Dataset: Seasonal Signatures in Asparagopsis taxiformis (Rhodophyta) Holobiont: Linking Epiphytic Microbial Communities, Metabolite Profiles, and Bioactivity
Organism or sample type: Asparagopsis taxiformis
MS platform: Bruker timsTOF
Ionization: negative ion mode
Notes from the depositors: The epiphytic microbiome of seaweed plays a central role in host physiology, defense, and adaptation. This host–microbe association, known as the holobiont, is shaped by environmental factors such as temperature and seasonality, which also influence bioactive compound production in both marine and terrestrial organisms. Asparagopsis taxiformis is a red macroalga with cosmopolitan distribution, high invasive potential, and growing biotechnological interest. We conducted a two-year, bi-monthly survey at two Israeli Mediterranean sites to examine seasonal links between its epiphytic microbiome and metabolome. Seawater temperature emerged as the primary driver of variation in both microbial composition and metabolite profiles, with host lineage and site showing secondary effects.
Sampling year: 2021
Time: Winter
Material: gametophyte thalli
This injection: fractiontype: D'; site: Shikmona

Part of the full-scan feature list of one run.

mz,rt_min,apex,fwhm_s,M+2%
156.9434,0.20,1.3e3,16,-
143.9158,0.27,2.1e3,14,-
174.9023,0.51,2.0e3,12,-
344.7403,0.51,1.8e3,9,-
312.8226,0.51,1.6e3,17,-
144.9655,0.51,1.4e3,10,-
162.9012,0.54,2.1e3,13,-
138.9106,0.54,1.7e3,5,-
180.9323,0.54,1.7e3,8,-
178.9348,0.54,1.6e3,5,-
174.9923,0.54,1.6e3,16,-
288.7371,0.57,1.7e3,5,-
198.8399,0.62,2.1e3,19,-
140.9784,0.62,1.9e3,34,-
234.9763,0.64,1.9e3,41,-
202.8361,0.71,2.0e3,19,-
216.8910,0.81,2.1e3,16,-
118.9517,0.83,1.3e3,6,-
176.8957,0.86,1.7e3,17,-
394.8511,0.88,1.8e3,27,-
244.8744,0.88,1.3e3,7,-
144.9756,0.91,2.2e3,41,-
224.9165,0.91,2.0e3,36,-
264.9083,0.91,1.8e3,30,-
312.9144,0.93,2.1e3,47,-
255.2334,1.00,1.4e3,15,-
272.8833,1.03,1.6e3,24,-
246.9304,1.12,1.2e3,7,-
195.9061,1.27,2.2e3,350,-
400.8682,1.27,1.2e3,7,-
134.9236,1.34,1.2e3,8,-
255.2333,1.48,1.5e3,55,-
262.9076,1.60,1.5e3,7,-
264.9256,1.62,1.7e3,19,-
346.8464,1.62,1.5e3,10,-
198.9538,1.65,1.2e3,6,-
306.8972,1.69,1.4e3,6,-
144.9756,1.86,1.2e3,6,-
294.9041,1.89,1.2e3,8,-
134.9235,1.91,2.0e3,98,-
143.9158,1.93,2.0e3,299,-
306.8977,1.93,1.5e3,39,-
334.8966,1.98,1.3e3,12,-
346.8466,1.98,1.3e3,15,-
116.9505,2.01,1.3e3,30,-
176.8956,2.01,1.3e3,8,-
234.9762,2.08,2.0e3,146,-
346.8476,2.17,1.3e3,8,-
388.8348,2.30,1.1e3,11,-
264.9259,2.37,1.4e3,11,-
346.8479,2.46,1.5e3,11,-
264.9257,2.94,1.3e3,10,-
346.8476,3.01,1.5e3,47,-
140.9784,3.03,1.1e3,6,-
264.9259,3.13,1.4e3,11,-
162.9603,3.20,1.2e3,13,-
140.9785,3.44,1.6e3,9,-
162.9604,3.44,1.5e3,18,-
174.9924,3.45,1.5e3,10,-
264.9266,3.57,1.3e3,13,-
176.8954,3.59,1.2e3,13,-
255.2334,3.66,1.3e3,13,-
174.9929,3.68,1.3e3,12,-
176.8956,3.75,1.5e3,14,-
270.9429,3.75,1.3e3,11,-
156.9433,3.76,2.1e3,305,-
310.8779,3.85,1.2e3,7,-
264.9086,3.87,1.4e3,44,-
346.8491,4.00,1.6e3,70,-
134.9234,4.04,1.6e3,88,-
452.8132,4.04,1.2e3,11,-
264.9257,4.06,1.5e3,16,-
138.9108,4.06,1.1e3,8,-
418.6785,4.14,1.5e3,28,-
264.9257,4.31,1.3e3,14,-
224.9162,4.35,1.3e3,48,-
290.7665,4.38,2.3e3,58,-
176.8954,4.40,1.4e3,14,-
204.9709,4.45,1.2e3,4,-
270.9427,4.52,1.5e3,40,-
322.7569,4.54,1.5e3,20,-
320.7593,4.55,1.7e3,16,-
143.1076,4.59,1.2e3,13,-
312.8231,4.62,1.4e3,15,-
306.8977,4.66,1.7e3,172,-
178.9031,4.67,1.3e3,16,-
182.8252,4.69,1.4e3,11,-
262.9077,4.71,1.5e3,66,-
456.8349,4.79,1.3e3,6,-
118.9271,4.81,1.2e3,12,-
264.9084,4.83,1.3e3,21,-
209.1548,4.85,1.5e3,5,-
253.1448,4.86,2.1e3,14,-
326.7258,4.92,1.8e3,16,-
376.9068,4.92,1.4e3,26,-
328.7234,4.93,2.1e3,16,-
361.8683,4.95,1.3e3,8,-
176.8955,4.95,1.1e3,14,-
150.0021,4.97,1.6e3,6,-
182.8250,4.99,1.6e3,31,-
